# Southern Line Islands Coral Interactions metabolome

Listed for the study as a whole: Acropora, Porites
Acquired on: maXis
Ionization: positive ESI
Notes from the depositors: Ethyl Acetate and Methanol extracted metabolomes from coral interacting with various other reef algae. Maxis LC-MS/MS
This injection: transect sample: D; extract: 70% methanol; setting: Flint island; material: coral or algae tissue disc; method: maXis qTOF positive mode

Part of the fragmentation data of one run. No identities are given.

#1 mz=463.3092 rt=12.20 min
(124.0479, 11) | (182.0980, 9) | (193.0824, 15) | (193.1018, 9) | (238.1130, 10) | (238.1530, 10) | (251.0006, 10) | (251.1173, 10) | (263.0967, 9) | (281.2119, 9) | (295.1137, 9) | (335.1851, 12) | (373.2746, 10) | (393.2045, 10) | (393.2655, 11) | (401.1909, 10) | (402.2321, 10) | (403.1891, 10) | (461.2408, 10) | (461.2866, 11) | (461.3545, 19) | (463.3061, 100)

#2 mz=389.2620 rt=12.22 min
(115.0807, 74) | (121.0665, 58) | (137.0954, 64) | (155.1377, 71) | (158.9688, 71) | (183.0630, 65) | (188.9805, 100) | (189.0927, 57) | (193.0847, 62) | (263.1606, 65) | (277.1309, 74) | (284.1559, 62) | (287.1936, 70) | (298.8206, 64) | (331.2048, 61) | (333.1876, 61) | (341.1867, 59) | (341.2308, 67) | (371.1963, 65) | (373.2275, 59) | (387.1393, 58) | (387.2266, 77)

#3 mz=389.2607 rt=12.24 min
(120.0574, 61) | (137.1286, 50) | (161.1247, 74) | (175.1085, 65) | (176.1054, 67) | (178.0016, 50) | (178.9883, 53) | (185.8398, 64) | (193.0495, 85) | (213.1158, 74) | (219.0990, 54) | (226.1606, 65) | (251.0956, 51) | (263.1229, 58) | (289.1340, 56) | (291.1444, 56) | (303.2245, 61) | (317.2140, 57) | (321.1574, 54) | (329.2255, 64) | (331.1609, 64) | (387.2263, 100)

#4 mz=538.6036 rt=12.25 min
(123.0459, 25) | (134.9951, 24) | (158.9608, 38) | (200.9510, 50) | (240.2711, 26) | (254.2830, 51) | (256.2704, 30) | (266.1859, 23) | (280.0687, 25) | (282.3129, 100) | (283.3208, 36) | (284.2895, 42) | (286.3051, 29) | (483.3805, 24) | (488.2015, 25) | (505.3326, 32) | (520.5818, 76) | (535.3359, 28) | (535.5620, 25) | (536.3170, 26) | (536.5757, 47) | (536.6660, 24)

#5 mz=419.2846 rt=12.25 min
(146.9834, 56) | (149.1315, 62) | (151.0725, 62) | (161.0590, 47) | (186.1166, 50) | (193.0856, 58) | (217.1560, 54) | (248.1366, 50) | (263.1197, 100) | (266.1437, 47) | (290.1502, 49) | (293.1457, 91) | (293.1691, 54) | (295.1146, 50) | (305.2101, 61) | (333.2680, 55) | (359.2230, 56) | (359.2490, 76) | (361.2443, 67) | (399.2803, 57) | (417.2595, 83) | (417.3755, 79)

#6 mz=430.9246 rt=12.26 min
(158.8621, 20) | (158.9651, 100) | (171.0871, 22) | (172.0752, 21) | (184.1108, 20) | (195.0978, 20) | (226.9534, 51) | (227.0244, 29) | (233.0738, 19) | (251.1281, 36) | (258.1404, 19) | (273.1682, 21) | (275.7664, 19) | (277.1530, 19) | (289.1284, 22) | (291.1217, 19) | (311.2944, 23) | (345.2777, 19) | (411.2293, 20) | (415.2788, 33) | (429.2581, 35) | (429.2982, 34)

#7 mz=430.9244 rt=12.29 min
(90.9753, 18) | (123.0370, 18) | (156.9855, 17) | (158.9655, 100) | (160.9677, 19) | (161.0185, 16) | (163.0707, 18) | (166.0476, 18) | (205.1548, 16) | (226.9504, 39) | (227.9569, 19) | (233.1062, 17) | (303.2035, 17) | (304.1191, 18) | (324.2570, 17) | (339.2349, 18) | (345.2733, 26) | (349.2753, 20) | (374.2331, 20) | (389.2267, 18) | (429.2792, 24) | (429.3269, 29)

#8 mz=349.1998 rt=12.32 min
(123.0343, 49) | (179.1018, 52) | (182.0437, 61) | (193.0791, 43) | (202.0302, 45) | (203.1038, 43) | (205.1170, 59) | (209.1155, 64) | (215.0339, 68) | (222.1221, 42) | (233.1150, 64) | (235.1273, 42) | (249.1052, 48) | (275.1629, 49) | (281.2110, 57) | (282.2165, 48) | (287.0888, 46) | (291.1158, 74) | (291.1487, 55) | (292.2069, 67) | (347.1964, 100) | (347.2731, 64)

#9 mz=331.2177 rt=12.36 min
(95.0849, 67) | (119.0822, 54) | (174.0905, 74) | (190.1566, 60) | (203.0222, 70) | (213.0923, 82) | (215.1134, 54) | (231.1471, 75) | (240.2659, 100) | (280.7582, 19) | (288.0584, 65) | (300.1439, 40) | (311.1458, 42) | (311.8413, 93) | (312.1507, 16) | (315.3835, 25) | (315.7336, 14) | (329.2033, 54)

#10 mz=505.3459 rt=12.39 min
(163.1216, 36) | (221.1116, 53) | (226.9612, 35) | (301.2177, 37) | (333.2680, 31) | (336.2212, 30) | (347.2772, 31) | (369.0803, 33) | (371.1624, 31) | (381.1181, 29) | (387.3053, 35) | (389.2113, 30) | (418.3374, 30) | (444.3219, 29) | (446.3716, 33) | (447.1751, 37) | (457.2788, 33) | (488.2938, 31) | (503.2941, 66) | (503.3050, 100) | (503.3219, 73) | (503.3932, 94)

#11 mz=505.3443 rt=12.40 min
(108.9500, 46) | (116.0527, 61) | (163.0176, 42) | (193.0829, 53) | (195.0598, 44) | (221.1160, 42) | (263.1604, 41) | (308.1683, 44) | (371.1693, 66) | (373.1448, 45) | (419.2991, 41) | (442.2690, 41) | (445.2626, 44) | (445.3653, 50) | (446.3720, 41) | (469.4280, 42) | (485.4266, 53) | (502.3063, 41) | (502.4585, 59) | (503.3023, 100) | (503.3947, 76) | (503.8176, 41)

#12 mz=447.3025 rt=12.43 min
(158.9641, 72) | (197.1142, 38) | (212.1500, 41) | (219.1350, 36) | (226.9492, 37) | (235.1382, 42) | (245.0806, 42) | (249.1039, 36) | (260.1427, 42) | (261.0391, 37) | (277.1660, 40) | (280.1928, 36) | (333.2088, 37) | (335.1938, 36) | (343.2288, 53) | (373.3186, 38) | (389.2990, 52) | (392.3363, 43) | (401.2591, 62) | (445.2493, 42) | (445.2814, 100) | (445.3664, 70)

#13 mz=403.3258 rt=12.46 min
(48.0778, 31) | (123.0411, 37) | (164.0786, 40) | (191.0663, 62) | (222.1259, 35) | (226.9513, 38) | (241.1540, 32) | (250.1753, 34) | (251.1079, 33) | (253.0608, 35) | (261.1763, 32) | (269.1259, 34) | (273.2030, 32) | (287.1405, 32) | (315.1928, 32) | (317.2158, 33) | (331.2112, 34) | (332.2178, 43) | (335.1633, 34) | (335.2654, 32) | (401.2669, 46) | (403.3220, 100)

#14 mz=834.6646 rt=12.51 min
(142.0833, 21) | (158.9630, 17) | (173.1179, 15) | (226.9510, 100) | (274.1549, 19) | (282.1009, 17) | (293.1175, 17) | (343.2057, 17) | (362.9271, 61) | (373.2407, 17) | (403.2753, 16) | (410.2033, 17) | (410.8606, 21) | (430.9117, 67) | (431.9191, 20) | (465.2283, 17) | (498.9027, 30) | (522.6004, 52) | (523.6042, 39) | (538.6090, 16) | (566.8804, 29) | (832.6130, 19)

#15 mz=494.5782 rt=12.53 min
(95.0868, 30) | (123.0876, 31) | (128.1532, 32) | (158.9640, 45) | (193.0786, 31) | (197.0768, 47) | (226.2468, 31) | (226.9494, 73) | (233.0783, 36) | (242.2831, 51) | (254.2878, 33) | (277.1445, 37) | (322.1703, 32) | (349.1518, 30) | (367.1700, 31) | (475.3265, 33) | (478.5294, 40) | (479.5222, 35) | (491.3159, 54) | (492.2912, 100) | (492.3706, 34) | (492.5107, 37)

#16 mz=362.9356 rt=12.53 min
(92.0584, 30) | (102.9517, 31) | (135.0895, 35) | (158.9633, 100) | (158.9794, 56) | (193.0839, 35) | (209.0756, 35) | (215.1248, 35) | (221.1004, 44) | (226.9509, 47) | (231.0530, 34) | (243.1947, 30) | (253.0636, 31) | (263.1287, 30) | (303.1405, 30) | (322.1738, 30) | (346.1497, 31) | (346.2682, 36) | (347.1390, 30) | (358.2549, 37) | (361.1614, 33) | (361.2278, 71)

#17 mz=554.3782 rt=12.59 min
(98.9824, 42) | (226.9533, 91) | (227.2544, 41) | (253.1434, 39) | (254.2847, 62) | (275.1575, 38) | (282.3127, 39) | (327.1415, 40) | (371.3588, 43) | (403.3232, 42) | (466.5317, 38) | (471.7590, 43) | (491.2934, 40) | (492.5509, 76) | (509.5380, 40) | (510.3425, 41) | (518.8485, 42) | (524.3394, 40) | (551.2943, 50) | (551.3535, 70) | (552.3643, 70) | (552.6135, 100)

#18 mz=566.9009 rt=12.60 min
(95.9156, 8) | (137.0563, 12) | (158.9635, 31) | (161.0236, 7) | (183.0637, 7) | (215.1340, 7) | (226.9516, 100) | (226.9904, 7) | (227.9579, 10) | (263.1519, 6) | (282.3222, 7) | (283.7009, 6) | (285.2887, 7) | (287.1541, 7) | (373.2366, 6) | (388.8814, 6) | (435.1773, 7) | (563.3766, 8) | (563.3890, 9) | (564.3887, 14) | (565.3256, 9) | (565.3766, 7)

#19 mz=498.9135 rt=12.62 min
(158.9640, 100) | (159.9650, 13) | (167.0575, 13) | (218.2106, 14) | (226.9511, 91) | (227.9575, 13) | (237.1535, 22) | (254.2814, 20) | (255.1555, 14) | (275.1151, 13) | (282.3200, 17) | (299.1011, 13) | (349.1794, 14) | (352.4013, 13) | (373.3066, 15) | (402.2055, 13) | (427.3172, 15) | (431.2677, 22) | (495.5677, 23) | (496.5485, 61) | (496.8222, 16) | (497.3658, 15)

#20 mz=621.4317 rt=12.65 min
(176.1350, 42) | (214.1579, 42) | (226.9529, 100) | (248.1686, 46) | (281.0963, 34) | (295.3167, 38) | (317.2007, 38) | (351.1872, 50) | (352.9049, 75) | (405.2972, 38) | (419.2713, 35) | (421.2461, 36) | (425.2218, 41) | (453.2150, 39) | (464.9204, 38) | (500.2909, 38) | (516.3821, 35) | (551.3529, 40) | (554.1109, 37) | (619.3582, 59) | (619.4075, 75) | (619.5020, 52)

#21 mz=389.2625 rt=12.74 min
(121.9676, 59) | (167.1328, 62) | (176.0616, 52) | (188.9795, 58) | (191.0674, 73) | (199.1007, 62) | (203.1016, 51) | (212.9134, 56) | (213.1080, 67) | (220.8741, 56) | (240.0253, 53) | (249.1103, 52) | (265.1000, 49) | (275.1880, 52) | (287.1482, 53) | (301.1389, 53) | (318.1973, 55) | (319.1068, 56) | (321.1259, 51) | (333.2253, 53) | (361.1969, 52) | (387.2343, 100)

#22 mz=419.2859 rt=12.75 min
(122.0973, 42) | (123.0427, 49) | (146.1027, 41) | (155.0749, 41) | (158.9579, 81) | (209.0792, 41) | (219.0086, 45) | (221.1137, 49) | (231.1301, 45) | (233.1102, 40) | (234.1293, 43) | (236.1252, 50) | (239.0857, 46) | (240.0869, 46) | (241.1150, 42) | (273.0724, 48) | (317.1969, 43) | (333.1935, 41) | (361.2329, 72) | (401.2237, 42) | (417.2509, 50) | (417.3497, 100)

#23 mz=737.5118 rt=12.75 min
(158.9656, 99) | (160.9742, 36) | (186.1230, 42) | (226.9507, 100) | (259.1165, 37) | (265.2037, 53) | (275.1022, 37) | (294.9362, 53) | (352.8896, 35) | (362.9282, 45) | (363.1248, 40) | (380.1748, 41) | (430.9097, 87) | (437.7931, 39) | (462.3736, 49) | (496.5437, 44) | (498.8970, 39) | (525.3058, 37) | (604.4912, 35) | (697.6190, 36) | (733.8420, 38) | (735.4971, 36)

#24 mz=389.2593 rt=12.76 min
(120.9919, 52) | (158.9610, 53) | (175.1076, 63) | (177.0593, 53) | (178.9893, 86) | (209.1096, 63) | (211.0770, 48) | (221.8432, 53) | (252.7591, 74) | (261.1366, 53) | (277.1670, 55) | (290.1521, 61) | (307.0542, 57) | (319.2148, 48) | (329.1732, 54) | (333.2617, 51) | (343.1301, 65) | (344.2223, 53) | (347.1641, 49) | (387.1584, 81) | (387.2095, 78) | (387.2420, 100)

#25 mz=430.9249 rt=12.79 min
(66.0126, 11) | (90.0647, 11) | (90.9771, 41) | (95.9743, 14) | (96.0660, 11) | (113.0938, 11) | (158.9649, 100) | (226.9508, 28) | (227.9516, 12) | (235.1351, 11) | (239.1224, 12) | (249.9716, 11) | (274.1983, 11) | (277.2189, 11) | (293.1283, 15) | (317.1829, 11) | (346.2811, 11) | (357.1726, 12) | (361.1974, 13) | (429.2438, 12) | (429.2927, 16) | (429.3239, 14)

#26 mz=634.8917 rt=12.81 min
(125.0851, 6) | (130.1573, 5) | (158.9637, 33) | (226.9512, 100) | (227.9571, 7) | (228.9522, 8) | (253.1269, 5) | (282.3208, 5) | (295.0177, 5) | (305.1781, 6) | (362.9239, 6) | (403.3182, 5) | (408.2213, 5) | (423.2479, 5) | (475.3700, 6) | (512.4702, 5) | (521.3982, 6) | (575.2814, 5) | (590.8618, 5) | (624.9884, 5) | (631.4150, 7) | (631.5119, 10)

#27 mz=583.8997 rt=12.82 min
(107.9544, 33) | (151.0721, 35) | (191.1484, 35) | (194.0902, 31) | (199.1442, 32) | (215.1482, 38) | (226.9525, 100) | (283.2111, 38) | (300.1609, 31) | (305.2198, 31) | (325.1925, 31) | (361.1161, 32) | (385.2000, 31) | (430.9105, 31) | (448.3110, 33) | (492.3736, 34) | (511.1284, 36) | (515.4436, 33) | (575.1000, 31) | (581.3583, 38) | (582.3720, 40) | (582.3832, 83)

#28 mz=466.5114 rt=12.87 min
(120.0654, 41) | (137.0998, 46) | (139.0690, 47) | (158.9730, 58) | (181.0807, 72) | (210.1584, 48) | (215.0715, 43) | (221.0730, 40) | (223.1583, 55) | (228.2292, 41) | (251.1445, 48) | (276.1704, 42) | (291.2411, 42) | (294.1968, 50) | (296.3445, 41) | (309.1325, 66) | (313.2650, 42) | (333.2333, 44) | (424.2461, 41) | (448.9671, 41) | (463.2991, 78) | (464.2938, 100)

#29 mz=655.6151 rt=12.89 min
(125.1364, 37) | (144.1019, 41) | (151.1333, 40) | (221.1088, 35) | (226.9504, 79) | (245.1168, 35) | (251.1645, 34) | (311.1843, 43) | (317.2169, 34) | (318.1605, 34) | (373.2360, 36) | (381.0629, 35) | (409.1308, 35) | (431.3528, 34) | (435.3427, 37) | (447.3570, 38) | (452.2516, 38) | (568.8599, 38) | (637.4948, 35) | (653.3865, 52) | (653.4238, 39) | (653.5835, 100)

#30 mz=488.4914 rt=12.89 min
(101.0583, 41) | (122.0960, 48) | (153.0528, 51) | (158.9665, 45) | (180.9850, 43) | (209.1218, 48) | (226.9548, 100) | (229.1117, 52) | (237.1066, 48) | (258.2924, 41) | (277.1281, 42) | (277.1825, 58) | (328.1459, 49) | (401.3383, 45) | (417.2382, 48) | (418.2307, 45) | (424.0837, 49) | (428.2532, 54) | (428.2829, 52) | (431.2908, 88) | (471.3537, 53) | (486.4071, 91)

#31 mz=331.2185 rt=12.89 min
(101.0543, 67) | (111.0768, 67) | (116.0630, 100) | (117.0644, 67) | (121.0974, 88) | (157.0227, 48) | (174.1166, 98) | (174.1849, 56) | (193.0878, 54) | (216.0250, 94) | (222.1168, 77) | (240.2645, 48) | (252.7652, 58) | (255.0560, 58) | (263.1224, 62) | (273.1679, 77) | (274.1443, 48) | (277.1083, 63) | (288.2339, 62) | (296.9696, 60) | (329.1872, 83)

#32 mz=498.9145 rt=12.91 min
(125.1035, 11) | (126.1005, 9) | (133.0966, 9) | (158.9651, 100) | (226.9497, 83) | (230.9300, 9) | (235.1329, 10) | (237.1443, 10) | (286.3134, 13) | (305.1759, 10) | (327.1781, 10) | (362.8596, 9) | (367.1869, 10) | (433.3078, 10) | (495.5714, 15) | (495.8132, 10) | (496.2768, 15) | (496.3229, 14) | (496.5559, 25) | (497.2679, 16) | (497.3260, 16) | (497.3686, 12)

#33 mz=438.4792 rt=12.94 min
(105.0673, 50) | (109.1018, 51) | (143.1079, 51) | (175.1510, 61) | (177.0844, 71) | (186.1850, 100) | (188.2027, 61) | (189.1486, 62) | (200.1993, 55) | (213.0815, 53) | (214.2231, 67) | (228.2298, 53) | (273.2434, 53) | (311.1856, 67) | (334.1523, 57) | (373.1991, 57) | (375.3361, 59) | (381.1966, 55) | (384.2141, 59) | (436.2344, 71) | (436.2957, 71) | (436.3065, 58)

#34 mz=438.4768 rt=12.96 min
(132.9889, 12) | (141.0915, 14) | (147.1240, 14) | (158.9700, 15) | (186.1904, 32) | (195.0966, 24) | (200.2085, 13) | (204.1791, 14) | (214.2211, 16) | (247.1603, 18) | (280.3029, 12) | (283.2162, 14) | (291.2032, 14) | (308.2089, 18) | (325.1083, 14) | (334.2401, 16) | (349.2098, 26) | (371.1570, 22) | (371.1838, 16) | (374.3194, 16) | (399.1864, 13) | (438.4708, 100)

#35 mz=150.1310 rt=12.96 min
(91.0597, 54) | (107.0712, 31) | (118.0707, 47) | (120.0844, 87) | (121.0937, 79) | (122.0999, 52) | (132.0747, 31) | (133.0757, 36) | (134.0930, 68) | (135.1024, 100) | (136.1108, 29) | (150.1270, 44)

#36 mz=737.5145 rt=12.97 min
(174.0152, 30) | (174.9353, 33) | (191.0616, 34) | (214.1639, 34) | (226.9516, 100) | (273.1944, 30) | (286.3195, 30) | (331.1507, 30) | (343.2401, 33) | (377.2787, 36) | (389.2323, 30) | (430.9112, 30) | (442.1823, 30) | (461.3573, 34) | (466.9745, 32) | (479.2952, 30) | (605.4096, 30) | (696.4825, 30) | (699.9852, 38) | (733.5470, 33) | (735.4731, 41) | (737.5089, 80)

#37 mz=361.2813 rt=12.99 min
(105.0651, 51) | (111.0016, 65) | (122.0304, 48) | (158.9631, 100) | (173.0970, 54) | (175.0717, 55) | (193.1160, 55) | (195.0959, 57) | (205.1580, 42) | (208.0732, 68) | (209.1224, 42) | (212.2568, 64) | (223.0973, 48) | (250.9696, 54) | (271.1512, 49) | (273.1541, 42) | (288.1975, 49) | (294.1783, 42) | (301.1626, 45) | (301.2110, 46) | (319.1526, 42) | (359.2079, 94)

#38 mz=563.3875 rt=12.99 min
(158.9647, 49) | (207.2070, 9) | (209.0763, 8) | (219.1846, 9) | (226.9520, 100) | (227.0187, 9) | (291.1616, 9) | (294.9400, 9) | (341.2434, 8) | (359.1759, 9) | (427.3372, 9) | (429.2979, 10) | (478.5533, 9) | (495.3341, 9) | (497.3339, 9) | (501.3944, 17) | (507.5770, 9) | (531.8361, 8) | (539.3578, 9) | (560.5145, 8) | (561.3463, 13) | (561.4246, 16)

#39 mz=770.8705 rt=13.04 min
(162.0209, 9) | (185.1330, 8) | (216.9233, 8) | (217.1070, 8) | (226.9517, 100) | (256.2126, 8) | (263.1346, 21) | (294.9392, 19) | (359.2939, 8) | (362.9285, 77) | (382.9868, 9) | (422.8903, 8) | (427.3180, 8) | (430.9133, 30) | (437.1851, 10) | (490.3561, 8) | (498.8936, 14) | (522.5999, 13) | (529.4261, 8) | (702.4623, 11) | (707.4454, 8) | (767.6570, 11)

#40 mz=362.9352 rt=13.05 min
(122.0983, 15) | (123.0401, 24) | (158.9631, 100) | (165.0922, 18) | (179.0704, 15) | (208.1100, 14) | (209.0788, 15) | (223.0879, 14) | (226.9493, 87) | (233.1167, 15) | (241.8530, 18) | (245.1076, 14) | (249.1078, 14) | (267.1020, 13) | (273.1447, 20) | (301.1639, 16) | (303.1672, 30) | (319.1520, 13) | (361.1535, 22) | (361.1677, 16) | (361.2234, 91) | (361.2716, 67)

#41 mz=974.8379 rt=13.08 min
(158.9609, 32) | (225.9182, 20) | (226.9516, 100) | (281.1722, 21) | (294.9384, 29) | (362.9244, 34) | (363.0294, 23) | (374.9689, 23) | (377.1882, 25) | (430.9102, 93) | (451.2709, 18) | (468.5130, 50) | (469.5125, 29) | (470.5233, 19) | (498.9019, 49) | (531.3307, 18) | (566.8887, 42) | (634.2386, 22) | (635.8800, 37) | (699.1453, 21) | (702.8713, 64) | (770.8414, 18)

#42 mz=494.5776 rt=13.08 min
(139.0416, 44) | (151.1434, 40) | (158.9628, 84) | (185.1241, 45) | (226.9503, 100) | (242.9408, 47) | (254.2820, 54) | (255.1867, 45) | (256.2607, 71) | (261.1604, 40) | (263.1228, 44) | (268.3007, 48) | (270.3224, 43) | (324.3718, 45) | (357.1547, 47) | (403.3350, 45) | (441.3815, 42) | (460.3086, 43) | (478.4831, 43) | (491.3064, 81) | (492.2766, 53) | (492.5324, 41)

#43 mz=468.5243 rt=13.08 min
(48.9609, 56) | (116.0568, 58) | (133.9864, 53) | (151.1434, 48) | (169.0903, 62) | (172.1136, 57) | (186.1898, 61) | (203.0394, 59) | (213.1099, 66) | (243.2915, 48) | (254.2781, 76) | (258.2896, 58) | (260.2028, 48) | (261.1250, 57) | (271.2362, 52) | (286.0321, 54) | (295.1570, 49) | (299.2105, 65) | (380.2869, 53) | (437.2058, 56) | (466.3019, 51) | (466.5349, 100)

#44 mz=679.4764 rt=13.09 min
(136.1119, 57) | (158.9656, 48) | (163.0758, 42) | (171.1020, 46) | (209.0847, 42) | (216.9184, 45) | (226.9474, 100) | (233.2247, 43) | (273.0782, 42) | (279.1135, 42) | (286.9046, 42) | (291.1613, 42) | (294.9418, 54) | (297.2783, 42) | (331.1132, 52) | (393.1791, 47) | (406.2461, 42) | (430.9220, 67) | (447.8949, 59) | (547.3275, 50) | (551.3295, 69) | (664.4673, 88)

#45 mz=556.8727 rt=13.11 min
(107.9183, 13) | (158.9719, 16) | (211.0907, 12) | (216.9249, 31) | (226.9530, 100) | (253.1477, 14) | (287.3107, 12) | (311.1477, 12) | (354.9020, 20) | (365.3101, 13) | (392.9956, 13) | (416.6923, 16) | (430.9094, 14) | (437.7867, 14) | (468.7055, 13) | (508.5492, 18) | (553.8450, 13) | (553.8778, 12) | (554.8670, 15) | (555.2322, 13) | (555.3345, 14) | (555.3716, 21)

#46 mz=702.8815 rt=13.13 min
(79.0509, 5) | (158.9666, 12) | (226.9520, 100) | (227.9525, 6) | (233.1213, 4) | (294.9396, 15) | (335.1743, 4) | (352.8969, 4) | (362.9275, 39) | (417.3647, 4) | (430.9115, 12) | (475.1495, 5) | (475.4185, 4) | (487.4054, 4) | (502.0357, 5) | (519.4103, 4) | (618.9240, 4) | (699.4081, 5) | (699.4622, 4) | (699.6288, 7) | (700.6470, 8) | (701.3474, 4)

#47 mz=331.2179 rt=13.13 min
(100.1083, 70) | (107.0963, 93) | (121.1041, 100) | (123.0414, 98) | (125.0564, 13) | (135.0019, 83) | (185.1159, 87) | (197.0799, 63) | (212.1376, 48) | (222.1853, 76) | (241.1602, 78) | (243.0835, 91) | (244.2329, 76) | (247.0872, 63) | (252.7602, 63) | (263.1259, 80) | (270.7872, 50) | (273.1668, 74) | (274.1842, 52) | (308.9137, 63) | (329.2035, 50)

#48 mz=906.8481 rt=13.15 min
(158.9664, 7) | (226.9506, 44) | (227.9569, 7) | (294.9348, 8) | (310.6917, 9) | (362.9246, 69) | (405.3337, 6) | (430.9115, 100) | (431.9202, 9) | (437.0327, 7) | (498.9061, 25) | (499.9143, 11) | (506.9818, 6) | (522.5999, 15) | (530.5252, 7) | (566.8770, 47) | (570.8722, 7) | (571.1575, 8) | (634.8829, 11) | (702.8614, 9) | (770.8503, 17) | (904.6091, 7)

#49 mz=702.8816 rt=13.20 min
(99.0874, 2) | (158.9639, 13) | (160.9604, 3) | (180.9880, 2) | (226.9520, 100) | (227.9553, 4) | (228.9603, 2) | (242.9231, 2) | (294.9378, 9) | (354.3561, 2) | (362.9278, 28) | (363.9352, 5) | (430.9131, 14) | (431.9142, 3) | (472.9050, 2) | (498.9001, 3) | (498.9636, 3) | (502.8943, 2) | (566.8859, 7)

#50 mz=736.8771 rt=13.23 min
(158.9650, 47) | (217.0649, 56) | (224.8752, 49) | (226.9542, 100) | (233.1364, 65) | (242.9345, 45) | (243.9439, 40) | (253.0703, 56) | (288.9240, 40) | (292.2250, 47) | (322.2387, 41) | (369.2520, 39) | (375.1382, 39) | (378.8929, 42) | (419.2988, 39) | (462.9254, 40) | (481.2469, 41) | (522.5950, 58) | (620.7771, 43) | (692.7602, 46) | (699.4343, 45) | (729.4418, 51)

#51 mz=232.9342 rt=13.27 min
(84.9597, 20) | (96.9276, 38) | (107.0839, 23) | (112.9208, 51) | (124.9362, 16) | (125.0252, 19) | (130.9327, 19) | (140.9169, 48) | (141.0199, 21) | (142.9622, 23) | (143.0503, 22) | (153.0184, 18) | (158.9299, 100) | (175.1083, 17) | (176.9365, 25) | (178.9293, 17) | (179.9932, 15) | (185.8857, 18) | (186.8992, 15) | (197.8770, 16) | (209.8767, 16) | (229.0760, 14)

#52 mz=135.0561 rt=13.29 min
(93.0583, 36) | (120.0771, 50) | (121.0875, 100) | (122.0941, 27)

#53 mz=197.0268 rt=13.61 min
(95.0946, 16) | (106.9911, 42) | (113.9352, 17) | (116.9718, 21) | (117.9317, 17) | (123.0810, 21) | (126.0576, 27) | (128.9838, 19) | (131.9482, 17) | (135.0573, 22) | (136.1048, 19) | (138.9633, 100) | (139.9865, 21) | (140.9547, 17) | (141.0292, 31) | (142.9550, 20) | (150.9768, 19) | (154.0319, 19) | (156.9713, 63) | (175.9731, 20) | (176.9737, 23) | (180.9583, 24)

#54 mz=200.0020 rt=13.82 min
(87.9408, 17) | (96.9399, 16) | (101.9446, 16) | (116.9525, 17) | (117.9360, 12) | (120.9537, 66) | (122.9492, 28) | (131.9231, 16) | (135.9423, 14) | (138.9499, 14) | (138.9662, 20) | (139.9512, 14) | (140.9589, 30) | (156.9612, 29) | (157.9670, 11) | (158.9631, 31) | (168.9659, 19) | (174.9735, 100) | (175.9758, 13) | (176.9743, 13) | (191.9419, 12) | (192.9967, 18)

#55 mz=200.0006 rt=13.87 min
(97.9732, 44) | (101.9549, 65) | (104.9998, 36) | (106.9894, 32) | (120.9537, 63) | (138.9532, 43) | (138.9666, 70) | (139.9538, 42) | (140.9594, 33) | (141.9505, 37) | (141.9671, 43) | (156.9605, 39) | (156.9754, 100) | (157.9798, 34) | (158.9695, 72) | (169.0827, 34) | (174.9756, 95) | (174.9953, 35) | (176.9802, 39) | (178.9802, 36) | (184.9699, 41) | (192.0774, 44)

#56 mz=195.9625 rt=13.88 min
(120.9534, 24) | (134.9882, 24) | (138.9542, 59) | (139.9515, 21) | (143.9398, 26) | (156.9653, 100) | (156.9889, 31) | (159.0723, 21) | (172.9975, 22) | (174.9479, 24) | (174.9762, 91) | (175.9682, 25)

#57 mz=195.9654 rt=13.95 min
(98.9527, 22) | (98.9745, 17) | (99.0042, 13) | (100.9485, 28) | (117.1141, 25) | (120.9247, 39) | (123.9572, 32) | (134.9465, 29) | (136.9189, 24) | (137.9268, 48) | (138.9523, 72) | (139.9443, 39) | (147.9574, 36) | (156.1663, 11) | (156.9647, 100) | (156.9981, 12) | (158.9744, 11) | (168.0670, 31) | (169.1292, 28) | (174.9745, 50) | (181.9828, 27)

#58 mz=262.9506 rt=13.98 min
(110.9721, 32) | (136.9203, 100) | (142.9409, 35) | (154.9325, 35) | (173.0601, 28) | (182.9209, 34) | (182.9882, 9) | (190.9480, 34) | (197.0352, 53) | (198.9592, 34) | (202.9251, 47) | (206.9175, 40) | (215.0814, 19) | (217.9896, 35) | (238.8816, 32) | (242.9563, 42) | (244.9391, 75) | (256.8968, 19)

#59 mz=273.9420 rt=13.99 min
(113.9629, 38) | (140.9160, 41) | (147.1161, 31) | (149.1023, 38) | (152.9521, 24) | (165.9271, 36) | (168.9273, 47) | (170.0596, 41) | (170.9458, 32) | (179.9826, 25) | (180.9425, 29) | (181.0656, 25) | (194.9150, 36) | (195.0706, 26) | (198.9287, 44) | (213.8893, 25) | (216.9445, 100) | (218.8898, 28) | (220.8376, 9) | (223.9272, 40) | (234.9512, 55) | (235.9377, 38)
